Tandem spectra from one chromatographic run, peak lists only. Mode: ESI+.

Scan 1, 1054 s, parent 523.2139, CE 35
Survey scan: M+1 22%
strong (>30%): 183.035
medium (5-30%): 392.960 165.018
weak (<5%): 505.117 315.078

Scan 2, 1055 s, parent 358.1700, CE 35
strong (>30%): 340.737 294.897 258.747
medium (5-30%): 339.833 296.026 294.087 208.875 114.934
weak (<5%): 341.898 313.319 259.960 257.924 162.822 151.156

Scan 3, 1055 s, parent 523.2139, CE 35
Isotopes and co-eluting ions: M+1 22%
strong (>30%): 183.102
medium (5-30%): 395.161 184.164 165.087
weak (<5%): 507.212

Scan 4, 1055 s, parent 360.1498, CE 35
strong (>30%): 342.995 341.732 325.053 324.378 295.954 295.030
medium (5-30%): 340.726 315.944 314.038 306.978 306.356 288.991 271.144 259.954 258.903 198.127 180.067 162.945 144.839
weak (<5%): 319.292 293.986 288.175 277.169 272.226 257.963 209.010 130.986 126.909 114.896

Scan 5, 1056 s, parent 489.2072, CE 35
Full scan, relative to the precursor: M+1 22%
strong (>30%): 471.091 359.130 148.906
medium (5-30%): 447.956 443.157 415.287 413.351 406.092 401.909 398.703 393.321 389.259 366.886 315.166 313.097 311.163 284.217 280.192
weak (<5%): 445.226 425.138 418.504 401.247 385.070 360.105 357.104 306.709 299.149 297.194 250.215 241.297

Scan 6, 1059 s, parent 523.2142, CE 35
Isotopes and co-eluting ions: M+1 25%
strong (>30%): 183.023
medium (5-30%): 395.154 184.131 164.964

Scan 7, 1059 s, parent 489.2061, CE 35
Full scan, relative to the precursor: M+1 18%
strong (>30%): 471.058 442.850 400.909 359.087 149.155
medium (5-30%): 444.877 425.048 423.705 422.212 407.316 399.142 385.140 369.241 367.976 356.999 316.929 314.836 309.227 278.907 231.103 144.983
weak (<5%): 433.915 405.880

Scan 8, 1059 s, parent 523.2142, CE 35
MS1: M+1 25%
strong (>30%): 184.142 182.986
medium (5-30%): 394.053 391.826 182.157 166.055 165.027
weak (<5%): 392.974 364.028 352.799 346.154

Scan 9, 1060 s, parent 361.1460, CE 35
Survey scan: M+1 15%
strong (>30%): 342.973 324.908 315.113
medium (5-30%): 344.051 342.323 325.995 324.188 306.844 301.096 297.124 295.344 288.983 280.181 276.963 271.292 258.936 199.127 181.041 162.876 145.030 127.001
weak (<5%): 341.167 316.911 305.912 299.059 296.222 294.231 169.119

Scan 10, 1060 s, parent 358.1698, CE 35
strong (>30%): 343.023 342.134 325.002 296.088
medium (5-30%): 341.005 324.286 316.016 314.090 306.912 295.031 294.143 289.050 288.292 276.752 259.886 258.989 258.325 198.055 180.100 163.088 144.908 127.041
weak (<5%): 340.228 319.014 271.717 270.963 270.158 209.961

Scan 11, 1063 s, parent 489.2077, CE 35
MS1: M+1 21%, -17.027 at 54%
strong (>30%): 471.249 358.999 149.113
medium (5-30%): 473.140 460.920 453.319 443.128 426.998 425.327 407.030 401.357 399.464 377.389 329.058 326.966 315.246 289.162 265.149 248.987 235.249 182.906
weak (<5%): 486.357 444.944 416.080 348.890 270.918 248.134 223.008

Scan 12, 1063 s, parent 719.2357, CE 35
strong (>30%): 701.367 698.591 589.331 587.064 557.451 527.337 438.023 397.316 336.705 261.019
medium (5-30%): 542.983 539.093 421.222

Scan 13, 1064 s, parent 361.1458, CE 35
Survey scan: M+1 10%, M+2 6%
strong (>30%): 342.864 325.017 315.109
medium (5-30%): 343.776 341.771 325.962 324.333 306.741 301.114 288.965 280.170 271.103 199.157 180.989
weak (<5%): 331.129 322.839 316.321 313.256 298.104 297.173 296.257 294.250 289.977 277.090 273.156 261.111 258.869 255.105 226.956 163.027 144.923 126.985

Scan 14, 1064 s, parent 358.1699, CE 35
strong (>30%): 342.973 324.974
medium (5-30%): 342.012 341.214 324.134 315.986 314.078 306.902 297.128 296.045 295.051 294.206 289.062 271.197 259.877 258.716 197.987 180.107 162.900 127.119
weak (<5%): 306.127 287.923 272.088 260.870 256.163 209.030 114.872

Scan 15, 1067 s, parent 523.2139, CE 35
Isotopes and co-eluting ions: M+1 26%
strong (>30%): 184.063 183.051
medium (5-30%): 394.164 182.156 166.088 164.971
weak (<5%): 346.154

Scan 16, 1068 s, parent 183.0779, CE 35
strong (>30%): 165.010
medium (5-30%): 137.015
weak (<5%): 147.065

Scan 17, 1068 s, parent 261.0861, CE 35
strong (>30%): 130.977
weak (<5%): 171.078 85.013

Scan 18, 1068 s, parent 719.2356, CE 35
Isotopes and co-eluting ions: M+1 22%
strong (>30%): 589.210 526.902
medium (5-30%): 557.539 539.248 378.141

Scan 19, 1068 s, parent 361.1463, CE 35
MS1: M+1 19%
strong (>30%): 342.886 324.866 315.135
medium (5-30%): 344.016 325.975 324.057 306.817 301.118 297.070 296.064 294.229 288.904 287.242 280.020 271.029 258.780 198.999 181.091
weak (<5%): 338.723 333.360 322.964 317.696 317.086 305.799 299.066 298.147 294.920 290.161 280.729 260.925 259.897 255.018 231.062 162.991 145.073 127.006

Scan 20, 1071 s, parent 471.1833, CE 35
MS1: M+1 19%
strong (>30%): 453.113 425.106 340.991 339.065 294.970 263.118
medium (5-30%): 447.685 434.981 425.788 417.301 409.071 384.823 379.973 368.202 367.281 360.129 346.832 341.812 339.709 309.001 293.332 292.711 291.228 277.172 244.984 240.907 219.110 183.156 147.051
weak (<5%): 337.059 321.103 291.932 288.191 265.261 259.135 188.797

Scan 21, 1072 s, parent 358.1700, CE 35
strong (>30%): 340.816 295.070 258.940
medium (5-30%): 340.107 294.321 258.190 208.884 178.830 114.976
weak (<5%): 312.333 293.319 240.855 226.171 163.087 149.939

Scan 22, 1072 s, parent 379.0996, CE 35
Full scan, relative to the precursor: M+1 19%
strong (>30%): 361.046 247.106
medium (5-30%): 360.089 349.080 343.054 333.263 317.076 289.043 274.985 273.072 272.114 180.978
weak (<5%): 363.149 331.100 319.357 307.139 306.112 301.912 295.174 289.981 271.191 251.188 249.144 193.178 149.022

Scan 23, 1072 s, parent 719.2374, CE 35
strong (>30%): 701.187 589.255 586.813 517.594
medium (5-30%): 683.327 469.029

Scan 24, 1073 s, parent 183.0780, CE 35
strong (>30%): 165.000
medium (5-30%): 136.994

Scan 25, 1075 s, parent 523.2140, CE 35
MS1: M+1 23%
strong (>30%): 183.079
medium (5-30%): 164.996
weak (<5%): 315.195

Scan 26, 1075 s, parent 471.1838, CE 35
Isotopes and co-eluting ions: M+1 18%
strong (>30%): 425.035 340.793 338.848 294.884 263.007
medium (5-30%): 453.795 453.142 435.282 427.335 389.306 380.836 373.306 367.184 330.821 323.255 292.682 278.026 241.131 183.172 173.023 136.128
weak (<5%): 451.774 381.736 377.283 344.366 286.236 277.061 259.208 217.053 187.095

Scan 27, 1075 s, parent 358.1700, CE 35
strong (>30%): 340.668 294.912 258.931
medium (5-30%): 339.661 294.198 258.169 208.810 114.941
weak (<5%): 277.097 257.122 240.958 178.966 163.071 150.170 133.081

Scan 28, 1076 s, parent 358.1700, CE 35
strong (>30%): 340.735 295.055 258.799
medium (5-30%): 341.871 339.969 295.992 259.924 258.003 208.815 115.026
weak (<5%): 339.147 313.046 241.132 227.085 179.008 162.893 151.093 132.975

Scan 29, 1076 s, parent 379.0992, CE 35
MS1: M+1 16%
strong (>30%): 361.203 247.139
medium (5-30%): 359.909 349.100 343.153 333.212 332.169 331.171 319.208 317.152 316.308 289.098 273.155 270.743 265.135 249.018 204.953 180.955
weak (<5%): 342.203 315.154 313.137 307.054 303.053 281.116 272.168 269.249 263.965 247.934 217.048 213.164 201.190 199.185 197.157 182.139 149.129 141.060

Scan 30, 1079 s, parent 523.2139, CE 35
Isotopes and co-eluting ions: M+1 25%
strong (>30%): 183.029
medium (5-30%): 165.057
weak (<5%): 315.120

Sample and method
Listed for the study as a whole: Petroselinum crispum, blank sample
Instrument: LTQ-FT (Thermo Fisher Scientific)
Sample: cultivar: Paramount; treatment: cultivation shelf grown, 15N labeled; tissue: root
Project: LC-MS analysis of parsley
Repository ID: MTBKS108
